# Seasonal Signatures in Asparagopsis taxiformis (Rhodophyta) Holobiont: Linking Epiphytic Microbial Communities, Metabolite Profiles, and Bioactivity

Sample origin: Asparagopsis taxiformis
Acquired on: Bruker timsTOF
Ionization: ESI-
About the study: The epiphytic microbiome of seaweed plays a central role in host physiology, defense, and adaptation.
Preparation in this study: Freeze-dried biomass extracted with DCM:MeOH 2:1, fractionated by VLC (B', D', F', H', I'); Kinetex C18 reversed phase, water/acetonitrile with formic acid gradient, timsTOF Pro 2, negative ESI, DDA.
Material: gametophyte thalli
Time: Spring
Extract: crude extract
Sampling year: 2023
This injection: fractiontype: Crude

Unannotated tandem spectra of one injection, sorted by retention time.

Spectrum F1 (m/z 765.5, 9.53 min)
126.9   6
253.2   9
301.2   5
529.3   13
530.3   5
743.6   2
763.5   2
765.5   100

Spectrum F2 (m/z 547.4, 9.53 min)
126.9   23
169.1   9
213.2   100
214.2   11
227.2   41
228.2   9
319.2   16
333.2   22
501.4   9
547.4   72

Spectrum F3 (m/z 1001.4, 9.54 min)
126.9   70
873.5   11
1001.3   10
1001.4   100

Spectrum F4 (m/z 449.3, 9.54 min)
363.2   100
364.2   35
365.2   12
433.3   42
434.3   14

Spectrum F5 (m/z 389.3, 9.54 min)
299.0   77
329.3   100

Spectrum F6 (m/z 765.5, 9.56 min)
529.3   1
765.5   100

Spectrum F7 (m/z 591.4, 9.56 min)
126.9   11
161.1   24
241.2   45
257.2   13
349.2   9
349.2   34
350.2   11
533.3   18
591.4   100

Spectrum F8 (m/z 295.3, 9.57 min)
295.3   100

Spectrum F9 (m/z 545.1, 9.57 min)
213.2   100
214.8   87
527.2   69

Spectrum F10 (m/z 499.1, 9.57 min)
365.2   100
365.2   74

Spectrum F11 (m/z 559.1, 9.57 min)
116.9   78
126.9   100
225.2   98
559.4   93

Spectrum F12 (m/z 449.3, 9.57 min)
363.2   100
364.2   42
365.2   13
433.3   40
434.2   14
434.3   30

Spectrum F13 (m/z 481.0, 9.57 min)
126.9   19
481.0   100

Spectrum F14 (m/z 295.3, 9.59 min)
223.2   5
295.2   5
295.3   100

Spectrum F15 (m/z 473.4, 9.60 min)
457.4   39
473.4   100

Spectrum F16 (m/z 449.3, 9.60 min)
363.2   96
363.9   15
364.2   41
405.3   16
433.3   100
434.3   31
435.3   16
435.3   17

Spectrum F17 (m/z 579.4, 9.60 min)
126.9   71
349.2   100
533.4   65
534.3   48
577.4   61

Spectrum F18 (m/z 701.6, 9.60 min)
126.9   39
127.0   9
305.0   9
312.3   21
312.3   54
313.3   19
516.3   14
641.6   100
642.6   59
643.6   18

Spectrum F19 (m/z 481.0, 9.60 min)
126.9   33
435.3   17
480.9   21
481.0   100

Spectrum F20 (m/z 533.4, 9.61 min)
473.4   100
474.4   34
475.4   10
533.4   7

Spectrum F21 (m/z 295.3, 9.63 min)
295.3   100

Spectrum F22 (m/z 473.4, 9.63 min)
219.1   18
473.3   16
473.4   100

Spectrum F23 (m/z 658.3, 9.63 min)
126.9   100
284.3   26
611.5   26

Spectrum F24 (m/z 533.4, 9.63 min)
126.9   10
219.1   4
473.4   100
474.4   49
475.4   6

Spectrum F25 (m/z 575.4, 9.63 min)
126.9   70
227.2   35
239.2   60
241.2   96
333.2   100
334.2   19
509.3   22
573.4   25
575.4   65

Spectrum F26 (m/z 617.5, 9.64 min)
126.9   34
363.2   67
364.2   27
486.2   17
531.4   100
601.4   65
602.4   27
602.5   46
617.5   23

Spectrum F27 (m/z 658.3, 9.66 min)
126.9   100
333.2   20
595.3   20

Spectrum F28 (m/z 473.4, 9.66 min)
473.4   100

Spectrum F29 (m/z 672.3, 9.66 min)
126.9   66
284.3   100
378.2   16
449.2   17
589.4   15

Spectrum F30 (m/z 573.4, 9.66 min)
189.8   12
227.2   23
239.2   97
240.2   31
333.2   40
334.2   16
365.2   20
573.4   100

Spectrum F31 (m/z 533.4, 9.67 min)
126.9   5
473.4   100
474.4   37
475.4   14

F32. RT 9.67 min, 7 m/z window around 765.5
126.9   2
765.5   100
766.5   37
767.5   16
768.5   5

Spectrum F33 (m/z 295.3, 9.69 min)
295.3   100

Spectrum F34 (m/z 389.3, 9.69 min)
329.3   100

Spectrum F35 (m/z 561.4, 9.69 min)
126.9   9
227.2   100
228.2   11
241.2   25
242.2   11
333.2   17
561.4   69

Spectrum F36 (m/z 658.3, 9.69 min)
126.9   100
284.3   57

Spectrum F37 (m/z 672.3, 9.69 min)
126.9   87
284.3   100
285.3   60
448.2   29
468.3   23
611.3   23

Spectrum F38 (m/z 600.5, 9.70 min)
126.9   100
269.2   11
271.2   6
295.3   16
534.4   8
535.4   10
536.4   8
600.5   46

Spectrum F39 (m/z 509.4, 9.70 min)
126.9   100

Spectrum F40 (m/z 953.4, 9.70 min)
126.9   37
295.3   30
953.3   22
953.4   100

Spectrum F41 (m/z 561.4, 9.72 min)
227.2   60
241.2   50
242.2   8
333.2   20
365.2   6
400.9   8
501.4   9
502.4   6
561.4   100

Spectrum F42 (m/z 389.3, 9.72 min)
329.3   100

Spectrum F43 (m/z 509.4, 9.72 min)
126.9   100
363.2   51

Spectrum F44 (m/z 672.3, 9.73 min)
126.9   44
265.0   39
284.3   100
428.2   44
448.2   44
468.3   35
670.6   34

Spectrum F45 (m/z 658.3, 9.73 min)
126.9   100
284.3   21
611.3   27

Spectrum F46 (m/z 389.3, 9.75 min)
329.3   100

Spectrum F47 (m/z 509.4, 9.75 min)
126.9   82
433.3   53
509.3   100

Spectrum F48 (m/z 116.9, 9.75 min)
116.9   100

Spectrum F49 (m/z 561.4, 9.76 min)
127.0   10
213.2   11
227.2   87
228.2   12
241.2   64
319.2   11
333.2   14
561.4   100

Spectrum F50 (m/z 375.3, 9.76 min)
358.0   100

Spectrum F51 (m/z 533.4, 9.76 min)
126.9   8
473.4   100
474.4   36
475.4   7
533.4   7

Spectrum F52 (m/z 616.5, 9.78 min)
283.3   20
363.2   55
364.2   15
531.3   23
531.4   40
532.4   27
601.4   40
602.5   29
608.0   15
616.5   100

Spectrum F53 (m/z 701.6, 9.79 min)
126.9   23
312.3   30
313.3   6
466.3   7
476.3   10
641.6   100
642.6   35
643.6   12

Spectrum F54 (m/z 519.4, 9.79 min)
126.9   8
473.4   100
474.4   31
475.4   8

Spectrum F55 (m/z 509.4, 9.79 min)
415.3   74
509.3   100

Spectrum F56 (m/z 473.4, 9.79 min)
126.9   15
457.4   19
458.4   16
473.3   13
473.4   100

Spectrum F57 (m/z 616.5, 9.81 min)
126.9   34
283.3   18
363.2   100
364.2   18
364.2   21
531.4   88
532.4   30
601.4   54
602.5   34
616.5   87

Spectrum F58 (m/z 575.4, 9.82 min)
241.2   13
241.2   94
242.2   23
243.2   13
333.2   36
365.2   7
575.4   100

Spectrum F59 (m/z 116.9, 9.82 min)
116.9   100

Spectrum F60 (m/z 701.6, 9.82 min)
126.9   13
312.3   10
313.3   6
476.3   6
641.1   5
641.6   100
642.6   42
643.6   12

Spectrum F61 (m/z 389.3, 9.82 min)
329.3   100

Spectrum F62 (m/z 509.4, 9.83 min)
363.2   58
509.3   100

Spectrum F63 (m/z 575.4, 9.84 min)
241.2   100
242.2   13
333.2   17
575.4   58

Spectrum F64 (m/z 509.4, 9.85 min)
363.2   68
509.3   100

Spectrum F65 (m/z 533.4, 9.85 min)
473.4   100
474.4   39
475.4   11

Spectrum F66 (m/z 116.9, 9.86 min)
100.9   100
116.9   100

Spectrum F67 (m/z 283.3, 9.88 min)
265.3   2
283.3   100

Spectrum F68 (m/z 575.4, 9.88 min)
241.2   100
242.2   11
333.2   19
575.4   63

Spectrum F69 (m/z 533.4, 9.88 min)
126.9   8
473.4   100
474.4   45
475.4   9

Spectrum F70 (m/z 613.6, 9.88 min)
283.3   100
284.3   15

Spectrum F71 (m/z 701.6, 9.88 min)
126.9   7
310.3   7
312.3   26
313.3   10
476.3   7
496.3   6
498.8   6
641.6   100
641.6   7
642.6   59
643.6   19

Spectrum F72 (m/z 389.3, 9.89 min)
329.3   100

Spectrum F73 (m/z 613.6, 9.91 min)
283.3   100
284.3   17

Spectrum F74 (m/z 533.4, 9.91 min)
473.4   100
474.4   34
475.4   9
533.4   4

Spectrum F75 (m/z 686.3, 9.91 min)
126.9   14
283.3   22
312.3   14
641.6   100
642.6   36

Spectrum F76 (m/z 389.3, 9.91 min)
329.3   100
330.3   56

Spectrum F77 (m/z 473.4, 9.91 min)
126.9   12
457.4   23
458.4   12
473.4   100

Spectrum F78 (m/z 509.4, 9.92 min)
241.2   100

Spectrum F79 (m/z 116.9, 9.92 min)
116.9   100

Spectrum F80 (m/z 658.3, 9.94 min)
284.3   92
312.3   100
468.3   50

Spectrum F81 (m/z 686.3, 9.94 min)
126.9   18
312.3   27
395.2   15
641.6   100
642.6   27

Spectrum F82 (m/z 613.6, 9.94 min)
283.3   100
284.3   14
533.3   5
534.4   4

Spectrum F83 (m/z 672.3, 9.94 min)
126.9   48
284.3   100
285.3   29
285.3   30
305.0   27
428.2   32
448.2   19
468.3   23
611.3   22

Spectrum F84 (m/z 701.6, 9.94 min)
126.9   12
312.3   23
313.3   12
437.3   5
456.3   7
476.3   6
496.3   6
576.3   5
641.6   100
642.6   33
643.6   16

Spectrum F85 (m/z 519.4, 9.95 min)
126.9   5
219.1   5
294.9   4
473.4   100
474.4   36
475.4   7

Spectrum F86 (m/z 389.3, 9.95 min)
329.3   100

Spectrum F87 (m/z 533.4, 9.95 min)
126.9   5
473.4   100
474.4   35
475.4   10
533.4   4

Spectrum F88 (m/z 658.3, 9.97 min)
312.3   100
313.3   74

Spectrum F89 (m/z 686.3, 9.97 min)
126.9   48
641.6   100
642.6   62

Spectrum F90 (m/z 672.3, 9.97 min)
124.0   13
126.9   35
284.3   100
285.3   32
428.2   20
448.2   14
449.2   14
468.2   22
488.3   26
535.4   19
611.3   17
612.3   12

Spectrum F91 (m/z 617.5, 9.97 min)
126.9   24
284.3   16
285.3   19
363.2   100
364.2   35
531.4   51
532.4   34
601.4   97
602.5   22
617.5   24
